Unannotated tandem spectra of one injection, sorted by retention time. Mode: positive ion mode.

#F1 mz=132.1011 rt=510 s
mz,intensity
84.0805,7
86.0985,100
87.0987,14
101.1092,5
111.0211,5
113.9656,3
119.0327,9
121.0267,3
122.0149,5
132.0999,86

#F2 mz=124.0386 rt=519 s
mz,intensity
92.9468,3
124.0389,100

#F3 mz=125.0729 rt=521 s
mz,intensity
81.0138,21
84.0464,12
84.9606,76
106.0281,12
125.0695,100

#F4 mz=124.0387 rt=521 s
mz,intensity
109.0288,5
124.0374,100

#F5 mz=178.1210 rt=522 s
mz,intensity
91.0533,7
119.0505,28
149.0108,29
155.9311,8
158.9919,9
167.0239,15
168.9430,9
178.1203,100

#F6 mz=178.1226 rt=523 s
mz,intensity
81.0646,6
92.0608,5
119.0490,12
130.9973,10
135.9280,7
137.9650,5
149.0084,12
159.0059,11
163.0074,9
164.0263,7
165.9923,7
167.0248,8
174.9881,5
178.1198,100

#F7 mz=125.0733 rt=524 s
mz,intensity
84.9610,100
102.9678,53
115.9640,58
125.0702,90

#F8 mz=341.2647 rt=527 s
mz,intensity
86.0608,10
106.0848,6
121.1027,5
143.0352,6
163.0740,6
179.1217,6
249.0902,6
258.0350,8
272.1615,8
316.0097,6
338.9701,7
339.2292,10
339.3434,8
341.2639,100

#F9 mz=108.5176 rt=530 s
mz,intensity
77.0023,10
87.0072,5
96.0079,21
97.5128,25
98.5117,100
104.5302,15

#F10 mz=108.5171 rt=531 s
mz,intensity
96.0104,13
98.0152,15
98.5138,100
98.6446,6
98.6700,4

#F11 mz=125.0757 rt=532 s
mz,intensity
84.9617,100
102.9719,41
105.9354,50

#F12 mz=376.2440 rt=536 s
mz,intensity
111.0792,4
156.9652,12
195.1267,6
220.9373,7
255.0309,4
265.1317,5
306.0233,4
311.1935,4
316.2233,11
329.2033,4
331.2097,4
350.9024,5
355.1950,10
376.2446,100

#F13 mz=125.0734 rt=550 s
mz,intensity
84.9618,100
102.9743,71
107.0570,44
108.0608,69
116.9613,33

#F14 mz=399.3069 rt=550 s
mz,intensity
95.0879,5
159.9885,5
170.1972,5
190.0410,5
206.8604,5
234.9844,8
296.2907,6
316.7008,7
338.9426,4
339.2162,5
357.2254,5
379.3938,8
397.2662,5
399.3097,100

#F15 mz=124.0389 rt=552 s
mz,intensity
121.5003,14
124.0383,100

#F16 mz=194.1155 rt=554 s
mz,intensity
110.0726,6
135.0413,26
136.0451,9
146.0649,4
150.9361,8
152.9295,7
154.1220,5
177.0200,13
194.1147,100

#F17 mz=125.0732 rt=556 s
mz,intensity
84.9615,100
114.9666,39

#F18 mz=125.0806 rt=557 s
mz,intensity
84.9601,35
125.0825,100

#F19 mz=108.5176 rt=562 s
mz,intensity
87.0050,100
96.0105,45
105.0257,34

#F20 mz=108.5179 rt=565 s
mz,intensity
87.0054,18
89.5050,5
95.5142,14
95.9995,11
96.5143,14
97.5166,39
98.5129,100
99.5150,11
106.5195,14
106.5377,7

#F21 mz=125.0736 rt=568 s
mz,intensity
84.9505,26
111.9911,26
125.0723,100

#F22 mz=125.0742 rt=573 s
mz,intensity
83.0621,22
84.9603,50
107.0558,19
116.9694,19
125.0721,100

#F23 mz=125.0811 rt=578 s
mz,intensity
80.0508,100
84.9622,70
112.9566,70

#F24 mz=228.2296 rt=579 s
mz,intensity
80.9433,7
84.0802,7
90.9795,7
146.9012,5
154.0994,8
162.0061,5
163.9605,8
186.1082,7
186.9527,11
186.9871,6
187.9735,7
195.0293,7
210.1893,10
228.2291,100

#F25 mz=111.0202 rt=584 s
mz,intensity
87.0047,72
88.0051,100
89.0023,20
96.0108,89
97.0097,19
99.0136,15
106.0208,26

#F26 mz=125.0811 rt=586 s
mz,intensity
80.0509,93
84.9622,74
85.0398,100
115.9688,82

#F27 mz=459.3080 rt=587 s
mz,intensity
105.0675,9
147.8779,10
236.9681,8
275.1635,11
276.1141,9
281.9832,12
313.2042,11
331.2046,8
443.2576,10
457.2429,10
457.2760,7
457.3033,12
457.3504,64
459.3081,100

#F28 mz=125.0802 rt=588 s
mz,intensity
83.0573,22
84.0780,23
84.9618,29
105.0290,46
115.0273,40
125.0801,100

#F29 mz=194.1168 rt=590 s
mz,intensity
109.0768,9
135.0505,10
140.9005,7
152.1196,8
152.9340,8
168.9904,10
170.9447,10
170.9764,5
173.0276,7
194.1142,100

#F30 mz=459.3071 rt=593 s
mz,intensity
82.0747,5
99.1074,4
132.9843,4
140.9954,5
163.0070,4
220.1875,6
296.1113,4
337.2054,7
344.3437,5
410.7576,4
419.7647,4
422.7195,5
457.3436,29
459.3123,100

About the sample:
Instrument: maXis
Run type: blank
Dataset: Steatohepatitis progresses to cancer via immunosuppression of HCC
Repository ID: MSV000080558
